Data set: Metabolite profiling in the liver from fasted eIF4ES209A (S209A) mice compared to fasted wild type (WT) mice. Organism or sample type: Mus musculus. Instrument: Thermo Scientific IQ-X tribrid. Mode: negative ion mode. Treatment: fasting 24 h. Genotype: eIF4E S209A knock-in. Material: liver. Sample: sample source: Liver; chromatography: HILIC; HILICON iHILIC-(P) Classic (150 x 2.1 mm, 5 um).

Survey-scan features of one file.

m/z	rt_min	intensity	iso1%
157.123	1.48	2.4e7	10
762.508	1.48	3.8e6	44
255.233	1.48	3.6e6	16
221.082	1.48	3.5e6	-
171.139	1.48	2.4e6	11
116.929	1.48	1.4e6	-
243.197	1.48	1.1e6	-
313.238	1.48	1.1e6	19
305.179	1.48	1.1e6	-
315.254	1.48	1.0e6	18
738.508	1.48	1.0e6	49
788.523	1.48	8.7e5	49
403.234	1.48	8.5e5	-
241.181	1.48	7.3e5	-
134.895	1.48	7.3e5	-
766.538	1.48	7.1e5	43
714.507	1.48	6.6e5	49
169.123	1.48	6.5e5	-
253.217	1.48	6.5e5	20
134.047	1.48	6.2e5	-
740.522	1.48	5.7e5	39
187.134	1.48	5.6e5	-
496.274	1.48	5.4e5	31
269.212	1.48	5.3e5	16
199.134	1.48	4.9e5	-
790.537	1.48	4.8e5	44
277.217	1.48	4.8e5	18
283.264	1.48	4.4e5	16
285.207	1.48	4.3e5	20
286.160	1.48	4.1e5	-
303.233	1.48	4.1e5	21
165.019	1.48	4.0e5	-
100.986	1.48	3.9e5	-
327.233	1.48	3.9e5	24
311.223	1.48	3.6e5	-
199.170	1.48	3.6e5	-
271.228	1.48	3.3e5	-
253.145	1.48	3.2e5	-
172.007	1.48	3.2e5	-
74.991	1.48	3.0e5	-
